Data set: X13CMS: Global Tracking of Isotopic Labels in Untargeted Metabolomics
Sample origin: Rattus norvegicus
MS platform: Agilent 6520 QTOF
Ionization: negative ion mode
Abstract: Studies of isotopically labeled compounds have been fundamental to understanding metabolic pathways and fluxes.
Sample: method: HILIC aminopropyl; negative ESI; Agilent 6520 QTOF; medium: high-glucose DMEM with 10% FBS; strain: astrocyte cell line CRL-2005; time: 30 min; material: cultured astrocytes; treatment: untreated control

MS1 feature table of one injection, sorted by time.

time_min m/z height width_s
18.15 766.900 3.2e3 54
18.15 739.967 3.0e3 6
18.15 919.901 2.7e3 8
18.15 1288.862 2.6e3 8
18.15 1007.928 2.6e3 4
18.15 785.926 2.5e3 7
18.15 234.887 2.5e3 5
18.15 1113.891 2.4e3 24
18.15 1147.896 2.3e3 10
18.15 1170.838 2.3e3 20
18.15 961.417 2.3e3 8
18.15 1171.891 2.2e3 8
18.15 1195.874 2.2e3 10
18.17 1030.867 3.8e3 43
18.17 798.986 3.5e3 11
18.17 657.978 2.9e3 16
18.17 795.882 2.4e3 29
18.17 1114.871 2.4e3 16
18.18 749.973 7.1e3 16
18.18 891.931 3.2e3 30
18.18 587.943 3.1e3 8
18.18 588.013 2.9e3 8
18.18 836.895 2.8e3 42
18.18 767.903 2.7e3 26
18.18 867.922 2.5e3 9
18.18 895.944 2.5e3 8
18.18 950.876 2.4e3 8
18.18 1247.870 2.4e3 9
18.20 806.904 8.8e3 74
18.20 948.864 4.0e3 57
18.20 119.972 3.1e3 116
18.20 903.961 2.9e3 8
18.20 918.893 2.8e3 36
18.20 814.948 2.6e3 8
18.20 1043.927 2.6e3 13
18.20 947.885 2.5e3 15
18.20 1036.922 2.4e3 7
18.20 985.931 2.3e3 11
18.21 117.975 8.3e3 141
18.21 786.866 3.1e3 22
18.23 724.902 1.1e4 74
18.23 667.998 6.5e3 48
18.23 810.908 3.9e3 85
18.23 1065.901 2.3e3 8
18.23 959.878 2.3e3 12
18.23 1172.846 2.2e3 6
18.24 588.942 4.0e3 62
18.24 860.914 3.6e3 21
18.24 760.952 3.0e3 8
18.24 857.970 2.8e3 7
18.24 1265.843 2.2e3 8
18.26 938.960 4.5e3 18
18.26 728.905 4.2e3 66
18.26 643.946 3.0e3 15
18.26 785.916 2.6e3 5
18.28 402.975 4.2e3 88
18.28 506.939 3.6e3 48
18.28 1032.870 2.4e3 26
18.29 739.960 3.1e3 7
18.29 903.941 2.8e3 25
18.29 1028.865 2.6e3 44
18.29 919.889 2.5e3 9
18.29 962.942 2.4e3 13
18.29 1067.919 2.3e3 8
18.29 929.913 2.3e3 29
18.31 611.996 4.0e3 16
18.31 354.018 3.4e3 17
18.31 786.874 3.4e3 20
18.31 892.904 3.2e3 68
18.31 946.867 3.1e3 49
18.31 880.952 2.9e3 13
18.31 575.975 2.4e3 6
18.32 866.862 5.2e3 66
18.32 424.935 4.2e3 57
18.32 587.989 3.3e3 13
18.32 600.020 3.0e3 11
18.32 847.922 2.5e3 23
18.32 423.939 2.4e3 56
18.32 1253.832 2.2e3 8
18.34 365.980 4.6e3 98
18.34 809.929 3.5e3 45
18.34 834.939 2.6e3 28
18.34 591.010 2.5e3 14
18.34 906.868 2.3e3 29
18.34 1009.920 2.2e3 12
18.34 341.935 2.1e3 48
18.35 644.900 1.0e4 74
18.35 342.931 4.4e3 73
18.35 506.012 3.9e3 22
18.35 821.932 3.3e3 16
18.35 681.979 3.2e3 11
18.35 924.824 2.9e3 48
18.35 485.034 2.4e3 9
18.37 586.007 6.9e3 60
18.37 837.880 2.7e3 11
18.37 783.894 2.4e3 18
18.37 1088.832 2.4e3 8
18.37 947.882 2.3e3 15
18.39 784.861 7.0e3 67
18.39 725.939 3.9e3 43
18.39 682.018 2.8e3 18
18.39 974.887 2.7e3 42
18.39 1006.829 2.4e3 22
18.39 1053.902 2.2e3 5
18.39 1090.838 2.1e3 9
18.40 856.002 4.9e3 9
18.40 727.935 3.3e3 25
18.40 739.946 3.3e3 10
18.40 869.969 3.0e3 23
18.40 950.869 2.6e3 25
18.40 927.935 2.6e3 27
18.40 901.900 2.5e3 5
18.42 504.015 7.6e3 78
18.42 730.038 6.8e3 40
18.42 763.965 3.5e3 10
18.42 482.896 3.1e3 32
18.42 848.899 2.9e3 16
18.42 867.901 2.8e3 25
18.42 903.912 2.7e3 8
18.42 943.891 2.2e3 8
18.43 812.020 3.6e3 28
18.43 421.942 3.6e3 69
18.43 785.910 3.1e3 7
18.43 1052.885 3.0e3 17
18.43 505.940 2.8e3 22
18.43 859.901 2.2e3 15
18.45 566.038 9.8e3 46
18.45 541.993 6.4e3 61
18.45 751.957 3.2e3 12
18.45 845.948 3.1e3 19
18.45 403.031 2.8e3 42
18.45 823.906 2.6e3 21
18.45 843.896 2.4e3 14
18.45 649.008 2.3e3 5
18.45 865.898 2.2e3 18
18.46 642.900 1.0e4 73
18.46 692.046 9.3e3 23
18.46 422.015 8.5e3 84
18.46 459.991 6.3e3 71
18.46 705.992 5.7e3 41
18.46 787.984 3.9e3 31
18.46 424.011 3.8e3 80
18.46 176.927 3.4e3 181
18.46 339.939 3.2e3 72
18.46 588.013 3.1e3 11
18.46 798.933 3.1e3 9
18.46 543.992 2.7e3 34
18.46 985.888 2.2e3 9
18.48 560.898 9.9e3 79
18.48 782.862 4.7e3 72
18.48 564.899 3.9e3 46
18.48 484.978 3.4e3 74
18.48 868.862 3.1e3 7
18.48 1018.952 3.1e3 6
18.48 400.889 3.0e3 28
18.48 869.952 2.8e3 13
18.48 481.968 2.7e3 23
18.48 567.014 2.6e3 17
18.48 1088.816 2.4e3 11
18.48 825.890 2.2e3 5
18.48 847.933 2.2e3 7
18.50 562.898 9.9e3 75
18.50 623.995 5.6e3 50
18.50 738.977 4.6e3 9
18.50 587.941 3.0e3 11
18.50 741.907 2.8e3 16
18.50 260.927 2.7e3 52
18.50 379.987 2.5e3 58
18.50 581.040 2.5e3 40
18.50 767.894 2.4e3 10
18.50 1076.911 2.3e3 6
18.50 893.989 2.3e3 6
18.51 648.039 8.7e3 44
18.51 717.008 3.9e3 8
18.51 763.954 3.8e3 14
18.51 681.950 3.7e3 18
18.51 996.907 2.9e3 15
18.51 683.948 2.9e3 21
18.51 938.935 2.7e3 10
18.51 625.989 2.6e3 28
18.53 480.896 7.9e3 84
18.53 320.971 4.4e3 83
18.53 599.952 3.6e3 23
18.53 842.819 3.3e3 31
18.53 820.950 3.2e3 6
18.53 951.950 2.3e3 9
18.53 737.897 2.2e3 13
18.53 840.841 2.1e3 16
18.53 814.882 2.1e3 9
18.54 377.991 7.2e3 69
18.54 215.044 6.6e3 12
18.54 739.921 3.1e3 16
18.54 600.014 2.9e3 5
18.54 913.945 2.7e3 5
18.54 847.923 2.4e3 11
18.54 905.899 2.4e3 23
18.56 174.930 5.4e3 189
18.56 645.948 2.9e3 35
18.56 601.950 2.6e3 35
18.56 927.903 2.2e3 12
18.57 700.859 5.6e3 69
18.57 646.903 4.1e3 51
18.57 643.961 3.7e3 49
18.57 561.971 3.4e3 66
18.57 588.957 3.4e3 7
18.57 587.993 3.3e3 25
18.57 758.824 3.0e3 38
18.57 199.978 2.4e3 44
18.57 663.043 2.2e3 19
18.59 478.896 8.0e3 76
18.59 702.858 7.6e3 68
18.59 762.826 3.5e3 27
18.59 563.959 2.7e3 22
18.59 844.823 2.5e3 10
18.59 950.853 2.4e3 10
18.59 869.938 2.3e3 13
18.59 238.967 2.2e3 49
18.59 214.004 2.2e3 18
18.60 283.050 3.7e3 6
18.60 517.950 3.5e3 40
18.60 518.017 3.3e3 53
18.60 506.954 3.1e3 6
18.60 812.002 3.0e3 11
18.60 659.912 2.9e3 26
18.60 679.871 2.2e3 22
18.62 765.933 2.7e3 29
18.64 238.029 8.0e3 69
18.64 620.855 6.1e3 65
18.64 365.052 5.3e3 23
18.64 295.988 5.2e3 73
18.64 749.990 4.4e3 10
18.64 681.958 3.7e3 14
18.64 727.925 2.9e3 14
18.64 1006.818 2.2e3 18
18.65 417.035 5.1e3 52
18.65 436.019 4.6e3 51
18.65 354.018 4.2e3 47
18.65 787.965 3.2e3 7
18.65 703.904 2.8e3 45
18.65 683.940 2.8e3 14
18.67 760.818 4.5e3 57
18.67 335.033 4.2e3 69
18.67 786.865 4.0e3 29
18.67 499.038 3.4e3 59
18.67 400.895 3.3e3 15
18.67 342.009 3.0e3 84
18.68 678.814 4.7e3 61
18.68 253.031 3.9e3 44
18.68 738.783 2.5e3 8
18.68 761.884 2.4e3 12
18.68 833.905 2.2e3 7
18.70 845.920 2.7e3 9
18.70 797.871 2.5e3 10
18.70 587.091 2.2e3 18
18.70 825.864 2.2e3 8
18.71 618.856 4.8e3 62
18.71 536.854 4.6e3 60
18.71 890.888 4.0e3 14
18.71 622.858 3.3e3 42
18.71 948.844 2.6e3 9
18.71 701.908 2.3e3 36
18.71 260.975 2.3e3 4
18.73 564.913 3.6e3 11
18.73 676.818 3.1e3 51
18.73 657.895 2.4e3 8
18.73 458.856 2.1e3 10
18.75 398.891 9.1e3 108
18.75 170.042 4.3e3 37
18.75 728.925 3.7e3 53
18.75 681.947 3.3e3 9
18.75 272.016 3.0e3 52
18.75 505.091 3.0e3 31
18.75 423.089 2.6e3 13
18.75 765.921 2.3e3 7
18.76 190.014 1.0e4 53
18.76 538.852 5.5e3 95
18.76 719.074 4.6e3 38
18.76 283.054 4.3e3 17
18.76 704.863 4.1e3 61
18.76 540.854 3.0e3 32
18.76 799.870 2.6e3 28
18.76 715.869 2.6e3 8
18.76 914.911 2.5e3 5
18.76 879.870 2.4e3 7
18.76 843.866 2.3e3 10
18.76 972.861 2.1e3 7
18.78 456.849 3.9e3 136
18.78 596.809 3.3e3 84
18.78 211.063 3.0e3 33
18.78 563.967 2.9e3 38
18.78 654.770 2.8e3 79
18.78 474.069 2.7e3 26
18.78 598.812 2.5e3 13
18.78 310.069 2.3e3 6
18.79 342.977 3.6e3 6
18.79 622.866 3.0e3 8
18.79 482.911 3.0e3 8
18.79 331.049 2.9e3 82
18.79 736.776 2.7e3 32
18.79 844.835 2.6e3 19
18.79 392.070 2.5e3 18
18.79 461.069 2.4e3 28
18.79 787.936 2.3e3 19
18.79 812.907 2.3e3 14
18.81 555.072 8.6e3 54
18.81 637.074 6.1e3 49
18.81 680.820 3.5e3 66
18.81 341.092 3.3e3 28
18.81 739.892 2.9e3 10
18.81 594.812 2.4e3 22
18.82 318.886 4.5e3 61
18.82 762.833 3.0e3 48
18.82 540.865 2.8e3 22
18.82 192.067 2.8e3 46
18.82 318.927 2.6e3 6
18.82 788.879 2.4e3 13
18.82 659.901 2.4e3 23
18.84 396.893 9.1e3 109
18.84 185.075 3.8e3 35
18.84 672.969 2.9e3 11
18.84 717.863 2.7e3 21
18.84 495.051 2.6e3 22
18.84 764.852 2.6e3 22
18.84 821.881 2.3e3 14
18.84 614.103 2.3e3 8
18.84 296.925 2.2e3 33
18.85 777.008 3.4e3 15
18.85 413.049 3.4e3 36
18.85 648.936 3.1e3 13
18.85 514.806 3.1e3 123
18.85 229.074 3.0e3 31
18.85 730.935 2.9e3 24
18.85 763.922 2.5e3 7
18.85 575.901 2.3e3 50
18.87 424.971 4.9e3 8
18.87 479.972 4.1e3 78
18.87 372.849 3.0e3 147
18.87 870.884 2.7e3 25
18.89 345.004 5.1e3 7
18.89 88.040 4.8e3 84
18.89 263.005 4.8e3 6
18.89 752.967 3.5e3 30
18.89 738.791 2.3e3 20
18.89 532.093 2.2e3 8
18.90 508.997 3.9e3 11
18.90 454.851 3.1e3 95
18.90 227.197 2.9e3 22
18.90 681.934 2.7e3 22
18.90 624.888 2.6e3 8
18.90 239.076 2.5e3 26
18.92 374.847 4.3e3 144
18.92 622.875 2.8e3 11
18.92 615.024 2.8e3 31
18.92 577.908 2.4e3 23
18.92 834.933 2.3e3 11
18.92 657.903 2.3e3 8
18.93 340.013 7.8e3 85
18.93 695.024 4.2e3 56
18.93 648.939 3.7e3 69
18.93 599.945 3.1e3 34
18.93 566.948 3.0e3 18
18.93 450.103 2.8e3 47
18.93 283.050 2.7e3 7
18.93 656.776 2.5e3 49
18.93 832.905 2.3e3 8
18.95 772.968 3.9e3 10
18.95 646.924 3.7e3 21
18.95 704.877 3.3e3 24
18.95 706.881 2.8e3 23
18.95 288.076 2.7e3 7
18.95 601.942 2.6e3 20
18.95 455.930 2.2e3 43
18.96 353.946 3.5e3 68
18.96 435.949 3.4e3 67
18.96 725.934 2.2e3 8
18.98 588.982 5.2e3 77
18.98 730.924 3.1e3 28
18.98 830.919 2.8e3 9
18.98 715.860 2.4e3 13
18.98 729.980 2.4e3 8
18.98 542.902 2.3e3 16
19.00 451.023 4.0e3 92
19.00 484.953 3.4e3 15
19.00 481.970 2.9e3 44
19.00 784.847 2.9e3 8
19.00 788.890 2.8e3 26
19.00 625.975 2.3e3 22
19.00 741.881 2.2e3 15
19.00 739.879 2.2e3 17
19.00 657.889 2.2e3 13
19.01 344.998 4.5e3 7
19.01 389.011 3.2e3 70
19.01 399.968 3.2e3 70
19.01 368.103 3.1e3 47
19.01 539.925 2.3e3 40
19.01 846.844 2.2e3 14
19.03 613.029 5.3e3 81
19.03 670.984 4.6e3 55
19.03 128.039 2.9e3 9
19.03 682.840 2.6e3 17
